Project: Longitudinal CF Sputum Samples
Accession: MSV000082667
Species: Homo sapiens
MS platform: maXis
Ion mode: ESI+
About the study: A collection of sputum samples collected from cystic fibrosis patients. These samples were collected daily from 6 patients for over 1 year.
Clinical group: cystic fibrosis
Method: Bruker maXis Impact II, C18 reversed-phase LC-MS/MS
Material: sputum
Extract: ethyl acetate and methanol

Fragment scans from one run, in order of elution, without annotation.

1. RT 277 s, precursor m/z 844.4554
136.077 (I=55)
173.093 (I=35)
417.713 (I=79)
418.217 (I=47)
499.237 (I=41)
607.311 (I=25)
760.083 (I=23)
760.424 (I=31)
793.440 (I=27)
793.799 (I=25)
834.424 (I=100)
835.432 (I=69)
840.430 (I=28)
841.421 (I=34)

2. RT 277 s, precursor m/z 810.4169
187.144 (I=21)
201.124 (I=28)
217.127 (I=29)
229.115 (I=29)
428.237 (I=23)
456.281 (I=32)
491.276 (I=20)
591.810 (I=20)
695.357 (I=21)
740.705 (I=23)
783.433 (I=29)
807.063 (I=20)
807.434 (I=32)
810.411 (I=100)

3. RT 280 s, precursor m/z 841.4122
120.081 (I=18)
136.078 (I=32)
417.710 (I=55)
418.219 (I=25)
499.248 (I=23)
499.742 (I=33)
548.779 (I=26)
607.316 (I=31)
685.873 (I=21)
727.397 (I=26)
760.432 (I=25)
834.423 (I=100)
835.437 (I=20)
841.403 (I=68)

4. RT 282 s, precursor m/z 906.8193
214.117 (I=52)
417.713 (I=60)
499.252 (I=19)
548.788 (I=19)
656.317 (I=44)
682.352 (I=30)
811.433 (I=29)
811.944 (I=27)
834.433 (I=67)
835.432 (I=44)
860.984 (I=29)
861.477 (I=28)
861.974 (I=22)
906.823 (I=100)

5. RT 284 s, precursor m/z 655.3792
212.102 (I=35)
246.091 (I=75)
325.186 (I=28)
359.174 (I=74)
440.285 (I=17)
442.263 (I=76)
443.273 (I=35)
444.263 (I=23)
458.241 (I=28)
472.258 (I=75)
473.259 (I=29)
509.268 (I=18)
571.324 (I=100)
622.361 (I=18)

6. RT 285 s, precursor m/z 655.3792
160.085 (I=27)
212.103 (I=33)
223.152 (I=32)
246.091 (I=71)
251.147 (I=35)
359.172 (I=100)
442.264 (I=98)
458.241 (I=54)
472.261 (I=76)
509.272 (I=29)
554.287 (I=25)
571.326 (I=93)
572.336 (I=61)
622.350 (I=33)

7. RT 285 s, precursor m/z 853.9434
205.119 (I=10)
302.151 (I=25)
417.716 (I=19)
466.218 (I=10)
715.693 (I=9)
849.695 (I=16)
849.954 (I=23)
850.189 (I=13)
850.451 (I=49)
850.704 (I=30)
850.946 (I=12)
851.957 (I=11)
852.121 (I=9)
853.945 (I=100)

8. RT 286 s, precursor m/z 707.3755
118.089 (I=8)
120.084 (I=32)
121.086 (I=8)
136.076 (I=10)
169.094 (I=16)
173.127 (I=10)
229.154 (I=10)
286.175 (I=100)
287.176 (I=17)
387.227 (I=15)
531.739 (I=13)
588.294 (I=9)
655.837 (I=13)
702.172 (I=10)

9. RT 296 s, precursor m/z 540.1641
243.074 (I=11)
260.103 (I=14)
276.134 (I=25)
307.118 (I=15)
364.137 (I=12)
365.147 (I=11)
378.154 (I=37)
379.160 (I=34)
383.149 (I=11)
394.150 (I=21)
411.151 (I=43)
449.191 (I=100)
450.193 (I=20)
540.162 (I=92)

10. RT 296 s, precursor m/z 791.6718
339.285 (I=12)
558.249 (I=9)
605.551 (I=46)
670.364 (I=14)
701.730 (I=13)
720.382 (I=9)
755.854 (I=10)
761.446 (I=11)
761.663 (I=12)
787.148 (I=10)
788.411 (I=14)
789.746 (I=34)
790.077 (I=34)
791.672 (I=100)

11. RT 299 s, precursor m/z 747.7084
104.054 (I=14)
201.072 (I=10)
229.061 (I=9)
246.090 (I=46)
333.121 (I=22)
435.174 (I=11)
452.198 (I=10)
660.857 (I=11)
703.378 (I=12)
704.368 (I=9)
741.368 (I=8)
741.701 (I=20)
742.043 (I=12)
747.705 (I=100)

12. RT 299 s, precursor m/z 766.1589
86.097 (I=10)
99.070 (I=9)
129.105 (I=10)
245.074 (I=13)
260.143 (I=9)
271.140 (I=10)
312.189 (I=9)
436.239 (I=9)
663.687 (I=9)
670.367 (I=14)
723.868 (I=9)
730.409 (I=9)
764.106 (I=10)
766.152 (I=100)

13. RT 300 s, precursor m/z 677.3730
102.060 (I=15)
120.082 (I=16)
169.098 (I=33)
187.109 (I=22)
199.106 (I=20)
215.102 (I=41)
215.136 (I=25)
286.176 (I=99)
287.178 (I=34)
312.190 (I=100)
316.161 (I=14)
413.232 (I=15)
521.776 (I=21)
570.807 (I=23)

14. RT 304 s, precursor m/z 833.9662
215.102 (I=8)
322.140 (I=16)
447.216 (I=7)
450.235 (I=31)
451.242 (I=13)
563.315 (I=20)
564.324 (I=16)
662.399 (I=14)
764.379 (I=8)
775.465 (I=15)
779.366 (I=14)
801.971 (I=7)
825.466 (I=10)
833.962 (I=100)

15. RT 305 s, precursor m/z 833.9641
322.141 (I=10)
390.173 (I=13)
450.235 (I=44)
451.239 (I=9)
519.213 (I=17)
563.320 (I=28)
564.325 (I=8)
662.390 (I=27)
747.920 (I=10)
775.486 (I=21)
775.915 (I=11)
776.500 (I=9)
801.962 (I=10)
833.964 (I=100)

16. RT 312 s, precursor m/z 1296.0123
365.103 (I=3)
401.209 (I=4)
529.275 (I=3)
556.161 (I=11)
558.218 (I=3)
600.516 (I=4)
806.795 (I=3)
914.693 (I=3)
1018.788 (I=4)
1137.075 (I=4)
1154.388 (I=3)
1217.667 (I=4)
1292.293 (I=3)
1296.016 (I=100)

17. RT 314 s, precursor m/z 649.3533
86.101 (I=18)
104.057 (I=22)
132.104 (I=14)
172.122 (I=20)
187.143 (I=15)
215.133 (I=21)
217.136 (I=100)
229.152 (I=24)
245.127 (I=16)
312.188 (I=32)
313.191 (I=13)
458.738 (I=14)
588.638 (I=18)
626.987 (I=19)

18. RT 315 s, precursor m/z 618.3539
86.099 (I=38)
132.102 (I=40)
185.167 (I=37)
213.159 (I=49)
231.169 (I=100)
232.176 (I=24)
262.114 (I=35)
344.251 (I=25)
447.228 (I=19)
503.283 (I=23)
503.770 (I=33)
519.226 (I=21)
552.803 (I=26)
587.275 (I=20)

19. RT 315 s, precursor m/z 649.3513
104.054 (I=22)
132.105 (I=24)
172.114 (I=19)
215.137 (I=36)
217.138 (I=100)
218.139 (I=26)
245.131 (I=14)
247.125 (I=15)
265.117 (I=14)
312.192 (I=40)
521.783 (I=17)
588.573 (I=14)
626.964 (I=24)
649.346 (I=33)

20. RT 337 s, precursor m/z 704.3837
184.072 (I=15)
203.105 (I=20)
217.135 (I=22)
246.139 (I=19)
282.159 (I=17)
398.870 (I=14)
431.190 (I=17)
623.927 (I=14)
638.117 (I=13)
643.990 (I=15)
644.122 (I=16)
664.762 (I=13)
700.532 (I=15)
704.388 (I=100)

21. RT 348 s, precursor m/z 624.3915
110.080 (I=7)
120.086 (I=8)
165.112 (I=5)
252.270 (I=6)
267.033 (I=6)
270.145 (I=5)
282.276 (I=40)
304.076 (I=6)
316.150 (I=9)
470.814 (I=6)
483.209 (I=8)
540.008 (I=10)
541.019 (I=7)
622.028 (I=100)

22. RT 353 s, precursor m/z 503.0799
118.069 (I=38)
145.078 (I=48)
146.059 (I=51)
173.073 (I=35)
174.070 (I=34)
205.016 (I=23)
208.088 (I=38)
211.073 (I=25)
223.098 (I=27)
237.035 (I=32)
239.066 (I=56)
283.095 (I=41)
321.135 (I=100)
412.105 (I=76)

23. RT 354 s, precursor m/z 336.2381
85.090 (I=9)
101.110 (I=10)
110.077 (I=10)
115.062 (I=10)
129.105 (I=100)
186.122 (I=10)
200.127 (I=11)
215.195 (I=9)
226.114 (I=9)
241.132 (I=9)
261.148 (I=11)
281.196 (I=10)
299.171 (I=9)
333.194 (I=11)

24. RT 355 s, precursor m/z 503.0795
145.077 (I=34)
146.062 (I=26)
173.073 (I=39)
208.088 (I=58)
223.097 (I=24)
237.033 (I=32)
239.069 (I=57)
266.122 (I=22)
277.108 (I=23)
282.086 (I=24)
283.097 (I=28)
321.136 (I=73)
412.106 (I=100)
413.113 (I=19)

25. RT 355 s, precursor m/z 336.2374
84.083 (I=19)
90.060 (I=9)
129.106 (I=100)
130.107 (I=10)
159.079 (I=9)
169.108 (I=9)
186.123 (I=30)
197.162 (I=20)
219.133 (I=17)
239.256 (I=9)
243.141 (I=11)
279.126 (I=10)
281.198 (I=20)
299.205 (I=12)

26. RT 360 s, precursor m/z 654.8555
84.047 (I=15)
101.073 (I=18)
120.082 (I=58)
187.143 (I=100)
215.139 (I=17)
276.135 (I=17)
343.198 (I=38)
395.154 (I=17)
437.186 (I=42)
438.196 (I=24)
463.247 (I=15)
504.796 (I=19)
576.330 (I=19)
646.383 (I=21)

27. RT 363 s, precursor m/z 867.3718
286.178 (I=4)
343.187 (I=2)
415.209 (I=3)
437.194 (I=15)
453.167 (I=100)
454.168 (I=25)
455.167 (I=7)
456.166 (I=5)
603.526 (I=5)
605.551 (I=9)
606.550 (I=3)
655.722 (I=2)
701.391 (I=2)
864.089 (I=3)

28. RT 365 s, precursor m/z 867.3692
286.166 (I=2)
437.195 (I=4)
453.166 (I=100)
453.239 (I=3)
454.167 (I=31)
455.164 (I=14)
456.166 (I=4)
605.539 (I=3)
606.549 (I=2)

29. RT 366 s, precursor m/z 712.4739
97.110 (I=7)
140.069 (I=7)
183.148 (I=6)
250.252 (I=12)
251.121 (I=7)
264.044 (I=6)
280.260 (I=100)
281.260 (I=17)
282.144 (I=7)
293.120 (I=11)
437.185 (I=23)
437.269 (I=9)
584.337 (I=7)
659.804 (I=7)

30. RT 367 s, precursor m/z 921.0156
243.132 (I=37)
261.143 (I=100)
374.226 (I=30)
487.307 (I=24)
518.291 (I=22)
632.381 (I=19)
760.421 (I=22)
782.425 (I=28)
846.956 (I=60)
847.455 (I=44)
847.954 (I=24)
912.502 (I=37)
912.994 (I=71)
913.495 (I=24)
